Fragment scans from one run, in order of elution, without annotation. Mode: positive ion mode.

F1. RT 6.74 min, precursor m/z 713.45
++++ [> 60 %] at m/z 713.45.
+++ [25–60 %] at m/z 600.36.
++ [5–25 %] at m/z 601.37.
+ [≤ 5 %] at m/z 234.11 276.16 347.20 389.25 490.26 602.37 613.39.

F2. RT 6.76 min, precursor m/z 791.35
++++ [> 60 %] at m/z 789.34 791.34.
+++ [25–60 %] at m/z 676.26 678.26.
++ [5–25 %] at m/z 234.11 352.05 354.05 677.26 679.26.
+ [≤ 5 %] at m/z 579.21.

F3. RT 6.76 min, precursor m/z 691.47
++++ [> 60 %] at m/z 691.46.
++ [5–25 %] at m/z 194.12 195.12 208.17 212.13 226.18 228.16 297.22 325.21 438.29.

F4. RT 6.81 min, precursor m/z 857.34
++++ [> 60 %] at m/z 789.34 791.34.
+++ [25–60 %] at m/z 790.34 792.34.
++ [5–25 %] at m/z 676.25 677.26 678.27 794.34 854.32 857.55.

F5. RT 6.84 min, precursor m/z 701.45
++++ [> 60 %] at m/z 701.44.
+++ [25–60 %] at m/z 588.36.
++ [5–25 %] at m/z 226.95 279.17 430.91 491.31 589.37.
+ [≤ 5 %] at m/z 278.17 498.91 657.50.

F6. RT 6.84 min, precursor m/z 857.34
++++ [> 60 %] at m/z 789.34 791.34.
+++ [25–60 %] at m/z 790.34.
++ [5–25 %] at m/z 676.26 677.26 678.26 679.25 777.29 792.34 793.34.

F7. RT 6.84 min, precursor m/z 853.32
++++ [> 60 %] at m/z 789.34.
+++ [25–60 %] at m/z 619.30 790.35.
++ [5–25 %] at m/z 381.17 483.09 692.23 791.33 792.33 851.32 853.31.

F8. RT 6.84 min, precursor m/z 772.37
++++ [> 60 %] at m/z 769.36.
+++ [25–60 %] at m/z 770.36.
++ [5–25 %] at m/z 194.12 212.13 228.16 297.22 325.21 326.21 456.30 768.36.

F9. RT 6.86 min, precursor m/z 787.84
++++ [> 60 %] at m/z 676.26 678.26.
++ [5–25 %] at m/z 677.26 679.26 767.36 768.36 769.36 770.36.
+ [≤ 5 %] at m/z 325.21 787.83.

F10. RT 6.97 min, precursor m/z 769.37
++++ [> 60 %] at m/z 767.36 769.35.
+++ [25–60 %] at m/z 194.12 228.16.
++ [5–25 %] at m/z 212.13 297.22 325.21 438.30 456.30 513.19.

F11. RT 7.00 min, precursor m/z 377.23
++++ [> 60 %] at m/z 377.23.
+++ [25–60 %] at m/z 279.16.
++ [5–25 %] at m/z 206.16 223.13 240.90 243.94 323.12 356.12 366.17 377.18.

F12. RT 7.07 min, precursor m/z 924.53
++++ [> 60 %] at m/z 922.01.
+++ [25–60 %] at m/z 856.53 923.02.
++ [5–25 %] at m/z 453.96 661.39 662.41 696.21 771.49 857.53 871.15.

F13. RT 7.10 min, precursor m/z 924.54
++++ [> 60 %] at m/z 922.01.
+++ [25–60 %] at m/z 856.54 923.01.
++ [5–25 %] at m/z 167.96 390.95 654.39 746.46 839.57 853.70 857.53.

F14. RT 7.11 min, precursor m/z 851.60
++++ [> 60 %] at m/z 661.38 771.49.
+++ [25–60 %] at m/z 746.43.
++ [5–25 %] at m/z 447.25 562.31 662.37 672.41 747.44 772.49.
+ [≤ 5 %] at m/z 753.48.

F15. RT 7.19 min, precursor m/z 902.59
++++ [> 60 %] at m/z 902.58.
++ [5–25 %] at m/z 162.09 444.24 488.83 560.34 735.77 824.81 825.97 829.16 902.86.

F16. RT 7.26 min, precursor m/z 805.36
++++ [> 60 %] at m/z 803.36 805.35.
+++ [25–60 %] at m/z 676.25 690.27.
++ [5–25 %] at m/z 234.11 601.26 677.26 678.27 692.27 693.27.

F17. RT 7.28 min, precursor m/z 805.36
++++ [> 60 %] at m/z 803.35 805.35.
++ [5–25 %] at m/z 366.07 676.26 677.26 678.25 690.27 691.27 692.26 693.27.

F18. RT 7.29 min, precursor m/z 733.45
++++ [> 60 %] at m/z 731.43.
+++ [25–60 %] at m/z 733.43.
++ [5–25 %] at m/z 226.95 259.02 460.86 513.82 618.35 623.30 669.39 678.22.

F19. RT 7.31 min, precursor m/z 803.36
++++ [> 60 %] at m/z 803.35.
+++ [25–60 %] at m/z 690.27 692.27.
++ [5–25 %] at m/z 234.11 352.05 676.25 677.26 678.26 691.27 693.27.

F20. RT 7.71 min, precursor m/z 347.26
++++ [> 60 %] at m/z 347.26.
++ [5–25 %] at m/z 249.15 347.21.

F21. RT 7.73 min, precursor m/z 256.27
++++ [> 60 %] at m/z 256.26.
++ [5–25 %] at m/z 94.37 107.09 131.09 172.17 178.99 199.08 219.20.
+ [≤ 5 %] at m/z 213.92 216.16.

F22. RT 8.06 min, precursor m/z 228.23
++++ [> 60 %] at m/z 228.23.
++ [5–25 %] at m/z 145.93 145.96 186.96 187.03 194.13 205.00 210.23 212.14 212.65.

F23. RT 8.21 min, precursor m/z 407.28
++++ [> 60 %] at m/z 193.08 207.10.
++ [5–25 %] at m/z 177.09 185.12 194.09 208.11 209.11 225.11 389.26 407.27.

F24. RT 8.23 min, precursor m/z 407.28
++++ [> 60 %] at m/z 193.08 207.10.
+++ [25–60 %] at m/z 177.09.
++ [5–25 %] at m/z 164.08 194.09 208.11 209.11 225.11 389.26 407.27.

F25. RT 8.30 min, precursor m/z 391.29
++++ [> 60 %] at m/z 391.28.
+++ [25–60 %] at m/z 389.27.
++ [5–25 %] at m/z 135.06 200.96 247.54 258.15 279.26 338.77 352.20 391.18.

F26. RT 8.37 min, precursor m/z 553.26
++++ [> 60 %] at m/z 553.25.
++ [5–25 %] at m/z 534.98 551.64.
+ [≤ 5 %] at m/z 293.22 295.19 340.45 403.18 419.18 463.45 551.36.

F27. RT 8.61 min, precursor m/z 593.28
++++ [> 60 %] at m/z 593.28.
++ [5–25 %] at m/z 226.95 235.13 447.22 505.23 506.22 533.26 534.25 562.39 565.24.

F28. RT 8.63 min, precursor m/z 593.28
++++ [> 60 %] at m/z 593.28.
++ [5–25 %] at m/z 90.97 288.93 415.88 459.21 512.84 533.26 534.25 560.29 592.88.

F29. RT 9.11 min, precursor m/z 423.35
++++ [> 60 %] at m/z 423.34.
++ [5–25 %] at m/z 245.14 288.92 317.97 354.19 359.20 378.80 406.29 420.31 421.24.

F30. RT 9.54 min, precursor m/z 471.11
++++ [> 60 %] at m/z 471.10.
+++ [25–60 %] at m/z 468.54.
++ [5–25 %] at m/z 116.06 172.12 286.03 288.94 397.16 467.80 469.54 471.33.

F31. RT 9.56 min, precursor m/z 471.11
++++ [> 60 %] at m/z 471.10.
++ [5–25 %] at m/z 116.63 128.15 172.07 172.11 173.12 176.65 447.28 463.59 471.33.

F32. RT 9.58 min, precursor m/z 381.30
++++ [> 60 %] at m/z 381.30.
++ [5–25 %] at m/z 87.66 104.92 190.88 206.07 209.05 240.16 301.89 325.87 337.86.

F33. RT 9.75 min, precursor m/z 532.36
++++ [> 60 %] at m/z 532.36.
++ [5–25 %] at m/z 123.12 132.99 158.96 397.22 445.84 489.25 521.87 529.38 530.73.

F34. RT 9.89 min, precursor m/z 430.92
++++ [> 60 %] at m/z 226.95.
++ [5–25 %] at m/z 103.96 142.16 158.96 294.95 320.29 340.36 362.93 405.37 431.26.

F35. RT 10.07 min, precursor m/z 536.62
++++ [> 60 %] at m/z 495.30.
+++ [25–60 %] at m/z 496.30.
++ [5–25 %] at m/z 185.89 230.92 497.31 533.00 533.33 534.61 536.61.
+ [≤ 5 %] at m/z 246.86.

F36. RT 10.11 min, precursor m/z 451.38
++++ [> 60 %] at m/z 451.38.
++ [5–25 %] at m/z 337.37 381.29 382.29.
+ [≤ 5 %] at m/z 226.96 243.94 317.90 386.14 449.28 449.35.

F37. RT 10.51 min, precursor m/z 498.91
++++ [> 60 %] at m/z 226.95.
++ [5–25 %] at m/z 90.98 158.96 158.99 184.89 294.94 362.93 467.29 495.56 497.31.

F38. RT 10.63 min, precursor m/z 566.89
++++ [> 60 %] at m/z 226.95 362.93.
+++ [25–60 %] at m/z 158.96 294.94 430.91.
++ [5–25 %] at m/z 160.12 242.93 431.91 498.91 520.58.

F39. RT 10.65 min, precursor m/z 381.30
++++ [> 60 %] at m/z 381.30.
++ [5–25 %] at m/z 221.86 226.95 227.96 233.44 247.22 270.31 271.10 305.14 335.36.

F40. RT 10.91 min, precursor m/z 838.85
++++ [> 60 %] at m/z 226.95 566.89.
+++ [25–60 %] at m/z 362.92 430.91 634.88 702.86.
++ [5–25 %] at m/z 158.97 431.91 704.87 838.83.

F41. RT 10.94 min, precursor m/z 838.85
++++ [> 60 %] at m/z 226.95.
+++ [25–60 %] at m/z 158.96 498.90 566.89 702.86.
++ [5–25 %] at m/z 294.94 362.93 430.91 568.88 634.88.

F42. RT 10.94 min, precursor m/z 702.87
++++ [> 60 %] at m/z 226.95 430.91.
+++ [25–60 %] at m/z 158.97 362.92.
++ [5–25 %] at m/z 178.92 227.95 431.92 498.90 566.89 702.84.

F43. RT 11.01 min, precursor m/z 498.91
++++ [> 60 %] at m/z 226.95.
+++ [25–60 %] at m/z 158.96 362.93.
++ [5–25 %] at m/z 184.89 227.96 430.90 495.57 496.32 496.57 499.27.

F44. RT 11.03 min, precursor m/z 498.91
++++ [> 60 %] at m/z 226.95.
+++ [25–60 %] at m/z 362.92 496.57.
++ [5–25 %] at m/z 90.98 91.99 252.88 320.87 430.91 495.57 496.81.

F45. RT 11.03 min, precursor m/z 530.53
++++ [> 60 %] at m/z 530.53.
+++ [25–60 %] at m/z 226.95.
++ [5–25 %] at m/z 158.96 216.93 256.96 268.26 277.91 362.92 395.25 430.91.

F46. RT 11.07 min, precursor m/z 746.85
++++ [> 60 %] at m/z 709.38.
+++ [25–60 %] at m/z 710.38.
++ [5–25 %] at m/z 200.95 226.95 566.89 711.38 746.85.
+ [≤ 5 %] at m/z 465.21 693.35 744.84.

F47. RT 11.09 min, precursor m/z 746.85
++++ [> 60 %] at m/z 709.38.
+++ [25–60 %] at m/z 710.38.
++ [5–25 %] at m/z 226.95 381.29 385.27 711.37 744.83 746.84.
+ [≤ 5 %] at m/z 338.95 693.36.

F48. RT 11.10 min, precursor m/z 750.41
++++ [> 60 %] at m/z 709.38.
+++ [25–60 %] at m/z 710.38 711.38.
++ [5–25 %] at m/z 226.95 653.32 693.35 694.34 712.38 746.85.
+ [≤ 5 %] at m/z 747.85.

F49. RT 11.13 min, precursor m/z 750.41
++++ [> 60 %] at m/z 709.38.
+++ [25–60 %] at m/z 710.39 711.38.
++ [5–25 %] at m/z 712.38 713.38.
+ [≤ 5 %] at m/z 158.96 226.95 693.36 746.85 750.41.

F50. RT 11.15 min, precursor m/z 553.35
++++ [> 60 %] at m/z 497.28.
+++ [25–60 %] at m/z 498.28.
++ [5–25 %] at m/z 158.97 254.29 441.22 442.23 499.29 508.54 509.55 550.58.

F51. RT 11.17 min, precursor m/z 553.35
++++ [> 60 %] at m/z 497.28.
+++ [25–60 %] at m/z 498.28.
++ [5–25 %] at m/z 226.96 442.22 499.28 508.55.
+ [≤ 5 %] at m/z 441.22 493.44 550.63 551.59.

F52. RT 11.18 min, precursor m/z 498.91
++++ [> 60 %] at m/z 226.95.
++ [5–25 %] at m/z 158.97 184.89 211.10 227.95 294.94 297.99 362.92 495.57 497.27.

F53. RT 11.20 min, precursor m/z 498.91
++++ [> 60 %] at m/z 226.95.
+++ [25–60 %] at m/z 495.57.
++ [5–25 %] at m/z 158.96 184.89 227.95 230.93 294.94 430.91 496.58 497.28.

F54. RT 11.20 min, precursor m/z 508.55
++++ [> 60 %] at m/z 508.54.
++ [5–25 %] at m/z 256.26 284.29.
+ [≤ 5 %] at m/z 184.89 216.93 237.02 254.28 257.26 373.17 470.33.

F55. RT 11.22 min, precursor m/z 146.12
++++ [> 60 %] at m/z 121.97 146.12.
+++ [25–60 %] at m/z 103.96 131.96 133.96.
++ [5–25 %] at m/z 58.12 98.33 100.11 105.95 123.96.

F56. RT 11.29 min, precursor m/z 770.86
++++ [> 60 %] at m/z 158.97 226.95.
+++ [25–60 %] at m/z 430.92 473.07 498.90 566.89.
++ [5–25 %] at m/z 345.16 362.93 417.01 431.92.

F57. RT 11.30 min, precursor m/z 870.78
++++ [> 60 %] at m/z 226.95.
+++ [25–60 %] at m/z 362.93.
++ [5–25 %] at m/z 294.95 320.88 382.90 430.91 566.88 831.29 833.27 868.56.

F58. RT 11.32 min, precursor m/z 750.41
++++ [> 60 %] at m/z 709.38.
+++ [25–60 %] at m/z 710.38 711.38.
++ [5–25 %] at m/z 712.38.
+ [≤ 5 %] at m/z 653.32 693.35 694.35 695.35 713.39 750.41.

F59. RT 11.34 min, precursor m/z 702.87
++++ [> 60 %] at m/z 226.95 430.91.
+++ [25–60 %] at m/z 345.16 362.92.
++ [5–25 %] at m/z 147.11 158.97 289.10 431.92 498.90 566.88.

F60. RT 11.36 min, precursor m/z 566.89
++++ [> 60 %] at m/z 226.95 362.93.
+++ [25–60 %] at m/z 158.96 294.94 430.92.
++ [5–25 %] at m/z 227.95 311.32 498.89 519.97 566.63.

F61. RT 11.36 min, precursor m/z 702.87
++++ [> 60 %] at m/z 226.95 430.92.
+++ [25–60 %] at m/z 158.96 345.16 362.93.
++ [5–25 %] at m/z 289.10 361.14 401.22 498.90 566.89.

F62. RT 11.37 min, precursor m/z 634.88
++++ [> 60 %] at m/z 226.95 362.93 430.91.
+++ [25–60 %] at m/z 158.96.
++ [5–25 %] at m/z 158.92 431.92 498.90 632.46 633.12 635.10.

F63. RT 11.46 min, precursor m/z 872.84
++++ [> 60 %] at m/z 226.95.
+++ [25–60 %] at m/z 294.94 430.91.
++ [5–25 %] at m/z 362.93 431.91 556.80 566.90 702.86 839.84 872.77.

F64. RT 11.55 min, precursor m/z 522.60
++++ [> 60 %] at m/z 522.60.
++ [5–25 %] at m/z 184.89 520.58.
+ [≤ 5 %] at m/z 177.28 226.95 320.86 321.86 388.86 522.25 522.38.

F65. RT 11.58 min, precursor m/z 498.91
++++ [> 60 %] at m/z 226.95.
++ [5–25 %] at m/z 158.96 362.93 495.57 496.57.
+ [≤ 5 %] at m/z 184.89 227.95 496.31 496.63 497.33.

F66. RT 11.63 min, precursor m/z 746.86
++++ [> 60 %] at m/z 709.38.
++ [5–25 %] at m/z 226.95 320.85 710.38 711.38 746.84.
+ [≤ 5 %] at m/z 226.19 653.30 693.34 694.34.

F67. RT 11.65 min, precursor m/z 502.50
++++ [> 60 %] at m/z 502.49.
++ [5–25 %] at m/z 184.89 226.95 227.96 301.17 320.86 388.85 467.32 500.36 500.52.

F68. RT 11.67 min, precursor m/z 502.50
++++ [> 60 %] at m/z 502.49.
++ [5–25 %] at m/z 158.96 226.95 500.51.
+ [≤ 5 %] at m/z 228.95 320.86 363.93 388.84 499.41 500.58.

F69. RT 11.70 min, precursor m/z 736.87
++++ [> 60 %] at m/z 226.95.
+++ [25–60 %] at m/z 362.93 430.91.
++ [5–25 %] at m/z 158.96 160.98 294.94 298.98 498.89 566.90 702.87.

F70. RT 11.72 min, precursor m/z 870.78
++++ [> 60 %] at m/z 226.95.
++ [5–25 %] at m/z 294.94 362.93 388.86 430.92 498.91 566.88 702.86 867.55 868.56.

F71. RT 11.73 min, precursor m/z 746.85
++++ [> 60 %] at m/z 709.38.
+++ [25–60 %] at m/z 710.38 746.85.
++ [5–25 %] at m/z 158.96 226.95 242.92 430.91 693.35 711.38.
+ [≤ 5 %] at m/z 469.28.

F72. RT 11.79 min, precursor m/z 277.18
++++ [> 60 %] at m/z 277.18.
++ [5–25 %] at m/z 163.09 171.11 219.10 235.17 254.06 257.07 274.99 275.13 277.14.

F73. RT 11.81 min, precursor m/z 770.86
++++ [> 60 %] at m/z 226.95.
+++ [25–60 %] at m/z 362.93 430.91 498.90 566.89.
++ [5–25 %] at m/z 158.97 294.95 499.91 634.88 702.86.

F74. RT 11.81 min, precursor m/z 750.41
++++ [> 60 %] at m/z 709.38.
+++ [25–60 %] at m/z 710.39 711.38.
++ [5–25 %] at m/z 158.96 226.95 362.93 430.90 712.38 746.85 747.85.

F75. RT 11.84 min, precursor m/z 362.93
++++ [> 60 %] at m/z 158.96 226.95.
++ [5–25 %] at m/z 90.97 135.05 157.42.
+ [≤ 5 %] at m/z 62.59 86.93 129.99 225.98 227.96.

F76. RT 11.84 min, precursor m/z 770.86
++++ [> 60 %] at m/z 226.95.
+++ [25–60 %] at m/z 430.91 498.90.
++ [5–25 %] at m/z 137.84 158.96 294.95 362.93 566.89 702.87 770.85.

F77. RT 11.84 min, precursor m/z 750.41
++++ [> 60 %] at m/z 709.38 711.38.
+++ [25–60 %] at m/z 710.38.
++ [5–25 %] at m/z 158.96 226.95 362.92 712.38 746.84 747.84 750.51.

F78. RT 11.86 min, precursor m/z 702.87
++++ [> 60 %] at m/z 226.95 430.92.
+++ [25–60 %] at m/z 158.96 362.92 498.90.
++ [5–25 %] at m/z 242.93 432.90 566.89 634.87 702.86.

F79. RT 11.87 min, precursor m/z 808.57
++++ [> 60 %] at m/z 146.12.
++ [5–25 %] at m/z 147.09 147.12 158.96 226.95 362.93 430.92.
+ [≤ 5 %] at m/z 98.41 216.92 228.96.

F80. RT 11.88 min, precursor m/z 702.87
++++ [> 60 %] at m/z 226.95 430.91.
+++ [25–60 %] at m/z 362.93.
++ [5–25 %] at m/z 158.96 294.94 363.93 431.92 498.90 566.89 634.87.

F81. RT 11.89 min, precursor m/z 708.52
++++ [> 60 %] at m/z 495.26 551.33 663.45 708.51.
+++ [25–60 %] at m/z 226.95 439.20 496.27 607.39 664.45.
++ [5–25 %] at m/z 552.33.

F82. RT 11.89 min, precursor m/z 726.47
++++ [> 60 %] at m/z 685.43.
+++ [25–60 %] at m/z 686.44.
++ [5–25 %] at m/z 687.44.
+ [≤ 5 %] at m/z 688.44 726.46.

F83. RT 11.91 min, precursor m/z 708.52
++++ [> 60 %] at m/z 495.27 663.45.
+++ [25–60 %] at m/z 439.20 496.27 551.33 552.33 664.46 708.51.
++ [5–25 %] at m/z 383.14 607.39.

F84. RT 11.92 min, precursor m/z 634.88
++++ [> 60 %] at m/z 226.95 362.93.
+++ [25–60 %] at m/z 158.96 430.91.
++ [5–25 %] at m/z 227.98 294.94 431.91 481.36 498.90 566.87.

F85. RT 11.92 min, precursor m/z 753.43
++++ [> 60 %] at m/z 685.44.
+++ [25–60 %] at m/z 686.44 709.38 710.38 711.38.
++ [5–25 %] at m/z 687.44 712.38 713.39 753.44.
+ [≤ 5 %] at m/z 634.89.

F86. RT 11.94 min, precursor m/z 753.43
++++ [> 60 %] at m/z 685.44 686.44 709.38.
+++ [25–60 %] at m/z 710.38 711.38 712.38.
++ [5–25 %] at m/z 226.95 687.44 713.37 753.42.

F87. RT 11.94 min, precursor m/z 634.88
++++ [> 60 %] at m/z 158.97 226.95 362.93 430.91.
+++ [25–60 %] at m/z 498.90.
++ [5–25 %] at m/z 294.94 363.93 431.92 633.13 634.88.

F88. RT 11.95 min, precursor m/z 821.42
++++ [> 60 %] at m/z 685.44.
+++ [25–60 %] at m/z 686.44.
++ [5–25 %] at m/z 158.96 161.11 226.95 362.93 430.91 446.88 549.43 687.44.

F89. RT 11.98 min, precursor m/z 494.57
++++ [> 60 %] at m/z 494.57.
++ [5–25 %] at m/z 158.96 226.95 294.94 362.93 381.29.
+ [≤ 5 %] at m/z 195.06 210.23 237.10 292.93.

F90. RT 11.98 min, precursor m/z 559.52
++++ [> 60 %] at m/z 559.52.
++ [5–25 %] at m/z 135.00 162.95 169.07 226.95 276.94 290.96 390.97 556.54 559.37.

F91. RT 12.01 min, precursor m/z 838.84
++++ [> 60 %] at m/z 226.95.
+++ [25–60 %] at m/z 566.89 702.86.
++ [5–25 %] at m/z 158.96 294.94 362.93 430.92 498.90 634.88 770.86.

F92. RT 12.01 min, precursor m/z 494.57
++++ [> 60 %] at m/z 494.56.
+++ [25–60 %] at m/z 226.95.
++ [5–25 %] at m/z 242.28 270.32.
+ [≤ 5 %] at m/z 158.97 292.97 316.80 358.84 453.80 494.22.

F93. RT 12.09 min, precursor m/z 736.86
++++ [> 60 %] at m/z 226.95.
+++ [25–60 %] at m/z 430.91.
++ [5–25 %] at m/z 158.97 228.95 362.93 431.92 474.93 498.91 566.88 736.50.

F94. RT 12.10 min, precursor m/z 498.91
++++ [> 60 %] at m/z 226.95.
++ [5–25 %] at m/z 158.96 227.96 294.94 362.93 495.57 496.30 496.57.
+ [≤ 5 %] at m/z 254.29 362.19.

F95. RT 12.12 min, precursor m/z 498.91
++++ [> 60 %] at m/z 226.95.
++ [5–25 %] at m/z 158.96 228.95 294.95 362.93 430.92 495.57 496.57.
+ [≤ 5 %] at m/z 159.97 227.95.

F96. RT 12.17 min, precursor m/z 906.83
++++ [> 60 %] at m/z 226.95.
+++ [25–60 %] at m/z 634.88 770.86.
++ [5–25 %] at m/z 158.96 362.92 430.92 498.91 566.89 702.86 838.84.

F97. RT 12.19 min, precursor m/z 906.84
++++ [> 60 %] at m/z 226.95 362.93.
+++ [25–60 %] at m/z 634.88 702.86 770.85.
++ [5–25 %] at m/z 158.96 430.91 498.90 566.89 838.83.

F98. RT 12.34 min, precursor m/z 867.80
++++ [> 60 %] at m/z 226.95.
+++ [25–60 %] at m/z 362.93.
++ [5–25 %] at m/z 158.97 320.86 430.91 463.87 498.89 567.89 634.87 702.86.

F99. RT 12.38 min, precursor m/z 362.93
++++ [> 60 %] at m/z 158.96 226.95.
++ [5–25 %] at m/z 51.34 86.99 127.92 276.16 341.08 363.25.
+ [≤ 5 %] at m/z 97.40 361.14.

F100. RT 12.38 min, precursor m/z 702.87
++++ [> 60 %] at m/z 226.95 430.92.
+++ [25–60 %] at m/z 158.97 362.93 498.90 566.89.
++ [5–25 %] at m/z 431.91 432.92 499.90 634.87.

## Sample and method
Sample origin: Cyanobacteria
Instrument: maXis
Preparation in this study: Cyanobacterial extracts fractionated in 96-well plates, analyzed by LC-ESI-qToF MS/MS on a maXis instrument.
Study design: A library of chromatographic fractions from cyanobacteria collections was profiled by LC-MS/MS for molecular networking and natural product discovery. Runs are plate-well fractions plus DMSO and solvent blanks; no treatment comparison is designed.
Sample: method: LC-ESI-qToF MS/MS, maXis
Dataset: Cyanobacteria
